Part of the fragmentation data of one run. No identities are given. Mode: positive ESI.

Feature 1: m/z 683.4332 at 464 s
441.816 (2),
525.808 (1),
623.225 (2),
640.320 (2),
642.904 (2),
683.433 (100)

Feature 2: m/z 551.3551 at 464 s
142.061 (2),
156.074 (2),
170.097 (3),
171.061 (2),
186.085 (5),
199.092 (4),
200.111 (3),
220.934 (3),
244.123 (2),
271.157 (2),
287.154 (3),
329.890 (3),
380.392 (3),
422.674 (3),
465.246 (4),
468.776 (3),
479.260 (2),
506.816 (2),
515.758 (3),
519.871 (3),
549.327 (2),
551.355 (100)

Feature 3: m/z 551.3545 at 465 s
171.089 (2),
186.084 (3),
214.119 (2),
215.086 (1),
240.294 (2),
259.111 (1),
287.145 (2),
303.142 (4),
350.845 (2),
352.868 (2),
417.827 (2),
420.840 (2),
425.204 (2),
437.334 (2),
458.818 (2),
465.245 (5),
466.238 (3),
470.792 (2),
479.271 (2),
494.877 (2),
519.518 (2),
551.355 (100)

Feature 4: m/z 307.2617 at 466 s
98.973 (9),
125.039 (8),
131.002 (20),
139.061 (8),
149.015 (12),
191.029 (5),
203.129 (8),
213.095 (8),
213.953 (6),
233.041 (7),
233.910 (9),
240.929 (6),
253.882 (7),
254.911 (6),
260.919 (11),
262.933 (9),
266.145 (100),
266.200 (7),
267.149 (9),
269.799 (8),
275.149 (64),
284.085 (7),
284.155 (7),
287.929 (8),
290.905 (9),
291.913 (6),
293.055 (14),
305.306 (7)

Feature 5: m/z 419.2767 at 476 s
112.050 (3),
127.037 (3),
133.100 (2),
142.059 (5),
218.053 (2),
293.137 (10),
295.158 (2),
295.193 (3),
303.838 (2),
313.211 (3),
314.866 (2),
321.216 (2),
331.206 (2),
333.169 (5),
335.188 (2),
341.234 (3),
342.812 (2),
343.847 (2),
353.198 (6),
366.877 (3),
368.866 (3),
369.863 (2),
371.215 (3),
380.850 (3),
380.912 (2),
383.864 (2),
386.866 (2),
419.276 (100)

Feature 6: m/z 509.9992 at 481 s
155.064 (3),
292.905 (4),
381.190 (4),
414.031 (3),
426.835 (4),
428.837 (6),
438.191 (4),
442.772 (3),
452.805 (4),
454.802 (3),
492.858 (3),
507.330 (100),
507.440 (6),
508.333 (37)

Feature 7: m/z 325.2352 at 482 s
102.035 (9),
116.934 (9),
123.970 (8),
131.004 (14),
149.008 (14),
186.919 (10),
214.922 (8),
238.866 (9),
253.179 (8),
265.917 (8),
267.922 (14),
268.256 (10),
272.883 (14),
273.886 (10),
281.037 (8),
284.186 (9),
285.282 (31),
286.279 (9),
287.009 (9),
290.896 (25),
291.903 (17),
299.900 (12),
300.912 (8),
303.183 (9),
310.222 (8),
317.224 (9),
323.259 (27),
325.237 (100)

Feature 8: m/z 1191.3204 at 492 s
270.315 (100),
271.318 (18),
272.331 (7),
922.017 (17),
923.021 (4)

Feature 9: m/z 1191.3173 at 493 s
132.990 (4),
144.149 (4),
164.136 (4),
173.958 (4),
270.315 (100),
271.316 (20),
922.002 (11),
923.009 (4),
1071.932 (4)

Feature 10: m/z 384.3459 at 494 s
116.070 (4),
130.084 (7),
151.081 (7),
162.114 (85),
163.118 (18),
164.115 (4),
185.985 (5),
194.911 (5),
252.932 (5),
278.864 (6),
279.934 (5),
282.885 (10),
292.183 (5),
295.194 (4),
300.178 (6),
300.891 (12),
301.357 (4),
317.862 (5),
323.223 (4),
332.214 (4),
336.873 (6),
336.930 (4),
337.206 (4),
353.364 (5),
364.869 (6),
364.913 (5),
379.861 (5),
384.347 (100)

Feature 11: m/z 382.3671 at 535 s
132.102 (64),
133.103 (11),
162.113 (25),
162.945 (9),
230.931 (12),
232.925 (9),
251.915 (9),
253.184 (6),
267.915 (8),
295.175 (5),
296.861 (8),
303.184 (12),
304.223 (11),
313.241 (8),
318.131 (11),
331.208 (7),
354.894 (10),
360.362 (8),
364.755 (7),
382.369 (100)

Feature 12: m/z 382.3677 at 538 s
91.018 (3),
130.089 (6),
131.962 (3),
132.103 (27),
133.104 (8),
144.950 (3),
162.112 (84),
280.897 (3),
295.192 (3),
296.196 (3),
313.213 (3),
331.217 (4),
335.881 (3),
341.903 (3),
354.902 (3),
358.209 (3),
361.376 (3),
363.874 (3),
365.257 (3),
380.349 (19),
382.368 (100)

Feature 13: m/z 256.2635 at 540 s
140.913 (5),
149.013 (9),
189.889 (8),
190.003 (12),
194.911 (7),
198.920 (7),
203.140 (8),
214.124 (10),
216.937 (12),
221.923 (6),
226.931 (7),
230.937 (13),
231.129 (7),
234.946 (13),
248.942 (6),
252.946 (6),
256.264 (100)

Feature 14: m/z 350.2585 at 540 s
103.022 (2),
108.056 (3),
112.027 (12),
131.004 (7),
167.023 (2),
193.942 (3),
216.909 (3),
221.186 (3),
223.051 (10),
231.146 (8),
239.238 (2),
240.150 (3),
267.166 (2),
276.903 (2),
281.073 (3),
290.884 (2),
295.193 (3),
302.886 (2),
304.882 (3),
307.259 (7),
313.208 (9),
314.216 (3),
327.262 (3),
331.215 (4),
331.295 (2),
332.212 (2),
335.221 (3),
350.258 (100)

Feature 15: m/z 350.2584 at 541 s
94.025 (2),
95.083 (2),
100.994 (2),
109.104 (3),
112.029 (26),
121.033 (3),
131.000 (8),
149.014 (4),
172.978 (2),
184.078 (2),
190.990 (2),
192.030 (2),
193.040 (2),
223.049 (11),
225.055 (2),
231.144 (20),
240.146 (2),
254.887 (2),
267.160 (2),
295.195 (8),
296.202 (5),
302.894 (2),
307.258 (2),
308.909 (2),
313.206 (8),
314.206 (5),
331.217 (9),
350.257 (100)

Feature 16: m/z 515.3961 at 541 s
109.102 (5),
112.028 (17),
142.027 (11),
149.014 (7),
212.953 (5),
223.051 (14),
231.142 (8),
239.275 (5),
295.194 (8),
313.207 (5),
314.206 (4),
315.876 (5),
331.209 (4),
332.226 (4),
350.258 (100),
350.761 (38),
351.086 (4),
351.260 (12),
351.754 (4),
387.249 (10),
405.244 (4),
432.831 (4),
468.192 (5),
478.805 (5),
491.353 (4),
493.246 (5),
513.332 (4),
515.395 (22)

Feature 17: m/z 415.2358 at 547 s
93.069 (9),
125.004 (9),
131.003 (10),
162.114 (14),
181.162 (7),
287.033 (8),
295.195 (50),
313.205 (82),
314.208 (18),
315.206 (11),
324.835 (7),
330.071 (6),
331.215 (100),
332.216 (27),
340.207 (7),
349.231 (8),
365.359 (7),
369.230 (14),
371.336 (6),
387.247 (7),
388.244 (7),
394.654 (7),
398.003 (6),
410.877 (7),
412.375 (23),
413.339 (7),
413.384 (32),
415.238 (34)

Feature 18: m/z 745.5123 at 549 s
295.194 (61),
296.197 (8),
313.205 (100),
314.208 (18),
331.216 (75),
332.219 (17),
333.222 (4),
335.207 (5),
341.222 (4),
349.222 (6),
350.216 (5),
351.220 (4),
369.231 (26),
370.233 (5),
387.244 (16),
413.264 (9),
415.236 (90),
416.241 (23),
417.241 (6),
433.247 (24),
434.250 (5),
607.455 (4),
625.473 (7),
626.469 (4),
699.506 (52),
700.510 (20),
701.514 (8),
745.512 (32)

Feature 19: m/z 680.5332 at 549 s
231.143 (6),
350.259 (36),
350.760 (14),
351.261 (4),
353.268 (100),
354.270 (14),
515.397 (27),
515.899 (15),
516.399 (6)

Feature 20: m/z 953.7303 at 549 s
293.175 (23),
295.194 (16),
311.188 (21),
312.199 (6),
313.206 (31),
314.200 (8),
329.202 (5),
331.214 (38),
332.216 (6),
369.230 (29),
370.236 (6),
387.237 (10),
399.214 (5),
405.255 (7),
534.366 (6),
605.622 (5),
606.462 (5),
619.517 (5),
623.455 (100),
623.551 (9),
624.455 (56),
625.461 (27),
626.472 (8),
628.455 (8),
699.521 (11),
700.520 (7),
740.330 (5),
953.732 (36)

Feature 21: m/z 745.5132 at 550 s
184.070 (6),
295.195 (66),
296.197 (13),
313.205 (100),
314.209 (19),
315.208 (5),
331.217 (81),
332.219 (20),
333.220 (6),
335.204 (5),
349.224 (6),
369.230 (30),
369.730 (7),
370.232 (6),
387.242 (21),
388.247 (12),
415.237 (91),
416.241 (39),
417.243 (8),
433.247 (17),
434.253 (6),
534.370 (9),
607.454 (6),
626.474 (7),
699.503 (63),
700.514 (23),
701.508 (5),
745.511 (29)

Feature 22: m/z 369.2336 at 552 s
112.030 (7),
131.000 (6),
149.009 (6),
212.140 (4),
223.049 (10),
231.143 (9),
295.191 (10),
299.184 (5),
313.205 (16),
331.216 (13),
332.222 (5),
348.263 (4),
350.259 (100),
350.760 (58),
351.261 (17),
359.763 (4)

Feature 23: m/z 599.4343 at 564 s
319.193 (90),
320.197 (18),
337.205 (100),
338.210 (43),
338.755 (9),
339.210 (9),
355.218 (20),
356.218 (11),
357.213 (8),
385.377 (8),
402.000 (7),
423.210 (8),
478.431 (10),
485.249 (8),
536.751 (8),
561.404 (5),
562.447 (5),
597.393 (6)

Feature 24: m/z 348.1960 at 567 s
178.100 (8),
194.118 (6),
203.144 (19),
219.174 (100),
220.177 (11),
234.899 (10),
259.172 (7),
262.917 (12),
264.912 (7),
272.886 (16),
285.182 (9),
286.911 (8),
295.042 (8),
300.924 (7),
302.883 (11),
307.264 (10),
310.910 (7),
312.369 (7),
314.041 (8),
317.140 (28),
317.179 (9),
318.153 (10),
320.894 (8),
322.886 (11),
330.407 (8),
335.152 (46),
336.157 (11),
348.195 (34)

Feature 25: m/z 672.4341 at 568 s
123.114 (6),
133.085 (4),
184.073 (9),
283.168 (6),
285.242 (11),
299.260 (6),
311.268 (5),
362.240 (5),
364.277 (5),
389.852 (6),
390.264 (6),
450.224 (6),
487.788 (5),
500.743 (6),
557.149 (5),
570.780 (5),
631.773 (6),
670.433 (6),
672.431 (100)

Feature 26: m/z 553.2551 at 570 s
97.102 (3),
109.100 (4),
168.018 (4),
205.192 (2),
212.132 (3),
230.091 (3),
268.071 (3),
285.112 (3),
290.900 (5),
320.836 (4),
320.876 (3),
331.228 (3),
337.212 (5),
353.005 (3),
373.889 (3),
375.264 (3),
405.169 (3),
412.321 (3),
419.179 (14),
423.128 (4),
455.251 (3),
494.873 (4),
506.802 (2),
507.815 (2),
508.808 (5),
551.361 (3),
553.254 (100)

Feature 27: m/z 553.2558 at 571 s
136.932 (1),
161.112 (1),
176.012 (1),
177.097 (1),
215.935 (1),
285.107 (1),
306.910 (1),
337.204 (1),
339.041 (1),
339.221 (1),
341.220 (1),
364.216 (1),
367.826 (1),
419.182 (11),
420.190 (5),
421.195 (1),
436.760 (1),
438.224 (1),
449.861 (1),
452.789 (1),
467.497 (1),
470.798 (1),
483.464 (1),
504.349 (1),
515.703 (1),
528.677 (1),
550.550 (1),
553.255 (100)

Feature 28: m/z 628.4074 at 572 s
177.103 (8),
229.204 (8),
518.299 (8),
554.250 (6),
575.136 (5),
586.876 (5),
625.389 (7),
625.447 (5),
625.906 (5),
628.411 (100)

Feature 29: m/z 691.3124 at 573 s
162.126 (1),
181.021 (1),
184.075 (1),
185.072 (1),
189.043 (1),
282.188 (1),
314.282 (1),
369.180 (1),
407.821 (1),
408.835 (1),
457.214 (1),
501.469 (1),
511.584 (1),
544.796 (1),
549.503 (1),
550.558 (2),
551.565 (1),
552.506 (1),
553.253 (2),
554.258 (1),
594.216 (1),
599.739 (1),
617.242 (1),
647.367 (1),
688.304 (1),
688.806 (1),
689.275 (1),
691.313 (100)

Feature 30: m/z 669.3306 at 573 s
105.024 (7),
155.010 (7),
157.078 (7),
175.015 (11),
181.025 (36),
182.030 (5),
189.033 (12),
227.047 (23),
239.048 (4),
245.095 (7),
262.290 (7),
283.109 (17),
284.114 (4),
313.119 (34),
314.118 (5),
327.137 (5),
369.184 (40),
370.181 (22),
371.178 (8),
493.724 (8),
501.137 (5),
558.211 (6),
613.268 (5),
614.274 (12),
667.299 (7),
669.328 (100)

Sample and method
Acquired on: maXis
Study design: Subgingival and supragingival biofilms from adults with chronic periodontitis were sampled before and after a sodium hypochlorite or water rinse. Metabolite profiles were measured by LC-MS/MS and related to pocket depth and treatment over three visits.
Method: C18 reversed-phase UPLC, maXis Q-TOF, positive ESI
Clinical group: chronic periodontitis
Time: day 14 (visit 2)
Title: Periodontitis
MassIVE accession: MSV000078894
